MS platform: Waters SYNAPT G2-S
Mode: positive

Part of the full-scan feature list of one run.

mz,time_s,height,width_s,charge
172.112,627,1.7e2,28,-
343.172,630,3.9e2,76,-
295.152,630,3.2e2,87,-
551.503,630,2.9e2,20,-
262.113,630,2.6e2,39,-
122.071,630,2.2e2,20,-
485.381,633,1.3e3,20,-
441.356,633,1.2e3,23,-
515.442,633,1.2e3,15,1
149.023,633,8.2e2,12,-
771.613,633,7.9e2,49,-
108.081,633,5.9e2,139,-
149.082,633,5.7e2,108,-
245.136,633,4.3e2,231,-
166.109,633,3.8e2,100,-
126.078,633,3.8e2,88,-
271.166,633,3.3e2,87,-
152.082,633,3.0e2,95,-
221.163,633,2.9e2,59,-
801.618,633,2.0e2,28,-
138.103,638,1.0e3,238,-
703.546,638,5.5e2,63,-
397.327,638,5.1e2,23,-
287.147,638,4.2e2,146,-
133.077,638,3.3e2,139,-
221.075,638,3.0e2,59,-
788.681,638,2.8e2,72,-
493.459,638,2.8e2,20,-
241.176,638,2.7e2,92,-
832.236,638,2.5e2,39,-
178.159,638,2.4e2,33,-
338.108,638,2.4e2,36,-
148.112,638,2.3e2,67,-
684.577,638,1.9e2,24,-
605.401,642,1.0e3,16,-
301.162,642,8.9e2,251,-
705.524,642,6.5e2,33,-
769.716,642,5.9e2,21,-
130.065,642,5.7e2,162,-
775.602,642,4.4e2,44,-
785.589,642,4.3e2,75,-
172.152,642,3.8e2,115,-
174.103,642,3.6e2,107,-
180.082,642,2.9e2,28,-
700.572,642,2.4e2,28,-
175.123,642,2.2e2,36,-
180.068,642,2.1e2,20,-
258.140,642,2.1e2,24,-
684.202,646,4.4e2,96,-
757.610,646,4.1e2,33,-
150.092,646,3.0e2,118,-
194.128,646,2.8e2,56,-
187.095,650,6.0e2,156,-
827.683,650,3.8e2,23,-
717.562,650,3.7e2,112,-
165.139,650,3.4e2,87,-
361.145,650,2.5e2,75,-
162.103,654,7.1e2,88,-
153.102,654,3.3e2,236,-
232.170,654,2.9e2,182,-
329.157,654,2.8e2,84,-
285.205,658,3.9e2,59,-
752.660,658,3.3e2,31,-
123.100,658,2.9e2,87,-
135.092,658,2.8e2,119,-
360.362,658,2.7e2,44,-
351.254,658,2.3e2,83,-
221.115,658,2.2e2,23,-
253.141,658,1.9e2,39,-
109.077,661,6.0e2,167,-
773.619,661,4.5e2,88,-
249.146,661,4.4e2,44,-
313.162,661,4.2e2,92,-
269.137,661,3.7e2,56,-
175.098,661,3.5e2,115,-
399.308,661,2.6e2,20,-
271.168,661,2.6e2,24,-
231.122,666,7.6e2,140,-
201.111,666,7.2e2,20,-
617.507,666,6.8e2,36,-
787.674,666,6.4e2,24,-
759.647,666,6.0e2,43,-
235.131,666,5.8e2,33,-
838.688,666,5.4e2,39,-
789.623,666,5.3e2,28,-
164.119,666,5.1e2,227,-
786.668,666,4.9e2,44,-
231.143,666,4.4e2,128,-
214.253,666,4.1e2,136,-
781.708,666,3.8e2,87,-
802.689,666,3.6e2,71,-
134.097,666,3.3e2,39,-
615.493,666,3.3e2,96,-
164.082,666,3.2e2,31,-
275.165,666,3.2e2,44,-
677.478,666,3.0e2,23,-
279.157,666,2.9e2,56,-
779.681,666,2.5e2,24,-
813.601,666,2.2e2,48,-
801.645,666,2.2e2,36,-
378.899,666,2.2e2,35,-
175.086,666,2.1e2,44,-
179.064,669,1.5e3,255,-
236.167,669,1.2e3,239,-
301.141,669,9.8e2,24,-
832.736,669,7.4e2,119,1
165.103,669,5.1e2,47,-
806.713,669,5.0e2,60,-
153.114,669,4.5e2,36,-
308.205,669,4.2e2,39,-
839.705,669,3.9e2,16,-
261.146,669,3.7e2,111,-
373.219,669,3.6e2,151,-
156.081,669,3.1e2,103,-
758.222,669,3.0e2,95,-
228.269,669,2.9e2,39,-
231.136,669,2.8e2,44,-
420.887,669,2.7e2,51,-
797.740,669,2.7e2,33,-
295.188,669,2.6e2,31,-
791.636,669,2.4e2,64,-
698.585,669,2.1e2,31,-
251.047,669,2.0e2,44,-
515.443,674,1.2e3,24,-
661.499,674,1.1e3,36,1
608.943,674,1.0e3,16,-
136.112,674,8.2e2,251,-
656.544,674,7.2e2,52,-
152.118,674,6.0e2,139,-
359.204,674,4.2e2,44,-
661.511,674,4.1e2,47,-
610.179,674,4.0e2,16,-
701.527,674,3.6e2,72,-
703.492,674,2.7e2,24,-
139.124,674,2.2e2,52,-
343.131,677,8.4e2,31,-
195.123,677,4.0e2,79,-
265.140,677,3.5e2,24,-
155.155,677,3.3e2,88,-
257.100,677,3.0e2,31,-
375.213,677,2.8e2,36,-
830.692,677,2.6e2,20,-
216.128,682,7.1e2,228,-
327.252,682,5.9e2,20,-
304.300,682,4.4e2,132,-
743.581,682,4.3e2,75,-
286.310,682,2.8e2,44,-
717.559,686,4.1e2,72,-
164.144,686,3.5e2,187,-
161.107,686,3.3e2,175,-
192.138,686,3.3e2,72,-
179.118,686,3.2e2,115,-
759.563,686,2.9e2,36,-
846.759,689,6.3e2,51,-
125.108,689,5.2e2,187,-
274.170,689,4.8e2,108,-
118.065,689,4.6e2,180,-
787.555,689,3.8e2,28,-
535.469,689,3.7e2,47,-
136.062,689,3.5e2,80,-
827.634,689,3.0e2,39,-
167.117,689,2.8e2,41,-
272.153,689,2.3e2,36,-
106.951,689,2.2e2,15,-
825.625,689,2.0e2,23,-
841.648,694,6.5e2,71,-
136.022,694,5.2e2,111,-
815.669,694,5.0e2,62,-
308.207,694,3.7e2,51,-
193.132,694,3.7e2,44,-
699.510,694,3.4e2,31,-
190.108,694,2.8e2,126,-
323.182,694,2.4e2,39,-
168.113,694,2.3e2,36,-
111.092,697,9.2e2,164,-
687.479,697,8.0e2,20,-
293.172,697,6.1e2,64,-
815.639,697,5.4e2,31,-
191.129,697,4.5e2,119,-
178.123,697,4.3e2,88,-
134.072,697,3.4e2,64,-
152.108,697,2.8e2,75,-
136.076,697,2.7e2,60,-
277.141,697,2.6e2,33,-
467.372,697,2.4e2,51,-
257.098,697,2.2e2,36,-
178.098,697,2.1e2,39,-
321.204,697,2.1e2,20,-
233.152,697,1.5e2,28,-
123.092,702,1.4e3,247,-
673.589,702,3.7e2,36,-
329.193,702,3.3e2,79,-
180.079,702,2.1e2,44,-
171.119,705,3.3e2,48,-
687.508,705,3.2e2,36,-
745.589,710,1.1e3,39,1
689.531,710,8.6e2,28,1
759.650,710,7.6e2,33,-
705.525,710,7.3e2,15,-
770.714,710,7.0e2,31,-
649.513,710,6.8e2,20,-
787.602,710,6.5e2,41,-
829.686,710,5.9e2,72,-
151.123,710,5.6e2,95,-
816.664,710,5.4e2,118,1
790.635,710,5.0e2,87,-
773.621,710,4.4e2,69,-
220.111,710,4.0e2,151,-
537.484,710,3.7e2,68,-
188.118,710,3.6e2,51,-
191.105,710,3.5e2,39,-
711.512,710,3.4e2,56,-
796.744,710,3.3e2,31,-
779.686,710,3.1e2,51,-
291.156,710,3.0e2,116,-
249.146,710,2.9e2,16,-
122.072,710,2.9e2,48,-
284.295,710,2.9e2,33,-
329.230,710,2.8e2,36,-
605.547,710,2.6e2,72,-
415.035,710,2.6e2,56,-
469.327,713,1.2e3,24,-
163.098,713,7.7e2,251,-
666.988,713,6.8e2,12,-
233.078,713,6.0e2,79,-
625.516,713,5.3e2,163,-
339.288,713,4.9e2,44,-
139.087,713,4.6e2,72,-
798.627,713,3.6e2,115,-
785.592,713,3.3e2,60,-
638.569,713,3.2e2,33,-
309.167,713,2.4e2,24,-
661.498,717,1.0e3,31,1
842.675,717,4.9e2,44,-
740.639,717,4.7e2,28,-
604.536,717,4.4e2,67,-
773.585,717,4.2e2,43,-
664.509,717,4.1e2,20,-
813.628,717,3.8e2,33,-
704.549,717,3.6e2,108,-
774.590,717,3.5e2,16,-
284.331,717,3.3e2,124,-
325.197,717,3.1e2,51,-
326.378,717,3.1e2,75,-
259.151,717,3.1e2,64,-
815.704,717,2.8e2,28,-
659.496,717,2.8e2,20,-
720.541,717,1.8e2,20,-
529.456,722,6.3e2,24,-
279.193,722,5.5e2,92,-
180.113,722,4.9e2,116,-
847.741,722,4.5e2,31,-
251.124,722,3.7e2,92,-
343.172,722,3.7e2,131,-
126.078,722,3.4e2,100,-
280.193,722,2.6e2,44,-
248.168,722,2.2e2,39,-
839.743,722,2.1e2,28,-
317.120,725,5.0e2,190,-
108.082,725,4.0e2,48,-
814.619,725,3.2e2,44,-
615.496,725,3.2e2,67,-
813.685,725,3.0e2,44,-
685.500,725,2.4e2,36,-
190.134,730,3.3e2,100,-
221.086,730,3.3e2,44,-
332.214,730,2.7e2,20,-
341.018,733,1.3e3,20,-
354.284,733,1.2e3,108,-
355.070,733,1.1e3,31,1
429.088,733,9.7e2,20,-
690.158,733,8.9e2,12,-
767.657,733,4.9e2,62,-
167.118,733,4.4e2,36,-
645.540,733,3.7e2,59,-
400.985,733,3.6e2,23,-
172.152,733,2.7e2,111,-
792.661,733,2.7e2,43,-
536.167,733,2.4e2,23,-
742.277,733,2.3e2,31,-
201.074,738,9.4e2,272,-
166.098,738,9.3e2,260,-
337.107,738,7.0e2,28,-
848.769,738,5.3e2,108,-
235.130,738,4.4e2,92,-
207.032,738,3.8e2,31,-
156.081,738,3.4e2,59,-
265.140,738,3.0e2,49,-
167.093,738,2.7e2,59,-
277.104,738,2.4e2,28,-
688.631,738,2.3e2,20,-
583.468,741,1.0e3,15,-
705.526,741,9.3e2,23,-
281.050,741,6.6e2,100,-
700.569,741,5.5e2,23,-
215.089,741,5.4e2,167,-
810.693,741,4.0e2,31,-
811.708,741,3.9e2,23,-
816.667,741,3.7e2,36,-
801.652,741,3.6e2,24,-
194.129,741,3.3e2,69,-
152.083,741,2.9e2,43,-
180.103,741,2.3e2,44,-
689.534,745,1.1e3,15,1
667.545,745,7.5e2,15,-
649.520,745,4.9e2,31,-
285.130,745,4.8e2,143,-
810.702,745,4.3e2,28,-
206.190,745,3.2e2,67,-
138.092,745,3.2e2,48,-
133.077,745,3.1e2,35,-
791.637,745,2.7e2,43,-
332.331,749,6.5e2,160,-
684.575,749,6.2e2,36,-
773.593,749,5.5e2,21,-
230.248,749,4.9e2,52,-
139.098,749,4.4e2,226,-
838.745,749,4.2e2,119,-
718.563,749,2.7e2,48,-
113.071,749,2.6e2,83,-
726.620,749,2.2e2,39,-
271.115,749,2.2e2,116,-
221.163,749,1.9e2,44,-
768.630,749,1.7e2,15,-
766.653,753,6.5e2,51,-
769.594,753,4.3e2,111,-
273.131,753,3.8e2,136,-
184.112,753,3.6e2,56,-
136.077,753,2.7e2,28,-
425.134,753,2.6e2,20,-
257.099,753,2.5e2,28,-
838.678,753,2.3e2,24,-
829.716,753,2.1e2,31,-
521.454,758,5.3e2,71,-
104.071,758,4.9e2,167,-
823.749,758,4.5e2,48,1
175.098,758,3.8e2,64,-
178.134,758,3.6e2,107,-
172.113,758,3.3e2,131,-
263.161,758,3.2e2,60,-
363.249,758,2.4e2,31,-
319.225,758,2.4e2,41,-
801.626,758,2.2e2,28,-
597.488,758,2.2e2,52,-
722.549,758,2.1e2,23,-
817.661,758,1.9e2,24,-
137.108,761,7.6e2,236,-
529.458,761,7.1e2,16,-
591.496,761,4.6e2,43,-
136.087,761,4.5e2,92,-
221.076,761,4.3e2,39,-
808.732,761,4.3e2,44,-
114.092,761,3.9e2,136,-
134.096,761,3.3e2,39,-
126.066,761,2.7e2,36,-
178.159,761,2.7e2,28,-
221.115,761,2.3e2,48,-
788.592,761,2.2e2,24,-
249.144,761,2.0e2,31,-
191.118,761,1.9e2,39,-
719.541,766,7.8e2,28,-
843.665,766,4.6e2,23,-
757.594,766,3.5e2,35,-
579.533,766,3.1e2,36,-
206.139,766,2.9e2,23,-
192.136,766,2.2e2,31,-
127.088,766,1.8e2,28,-
775.661,769,6.7e2,28,-
150.103,769,6.3e2,251,-
329.192,769,3.7e2,39,-
309.168,769,3.3e2,28,-
241.178,769,3.0e2,64,-
153.114,769,2.7e2,84,-
105.954,773,1.2e3,107,-
149.108,773,4.6e2,215,-
604.532,773,4.1e2,39,-
228.233,773,3.3e2,24,-
256.263,773,2.8e2,20,-
812.691,773,2.7e2,44,-
794.677,773,2.7e2,31,-
187.126,777,1.2e3,195,-
523.470,777,1.1e3,31,-
623.502,777,1.1e3,56,-
239.089,777,8.0e2,36,-
806.721,777,8.0e2,44,-
832.739,777,7.3e2,35,1
602.522,777,6.0e2,92,-
144.081,777,5.9e2,247,-
279.191,777,5.2e2,20,-
782.722,777,4.9e2,96,-
792.667,777,4.1e2,36,-
649.516,777,4.0e2,44,-
355.151,777,3.1e2,23,-
727.543,777,2.7e2,147,-
577.516,781,1.5e3,76,1
603.532,781,1.2e3,99,1
670.558,781,8.6e2,21,1
549.485,781,8.5e2,28,1
495.441,781,7.1e2,40,-
754.689,781,5.6e2,24,1
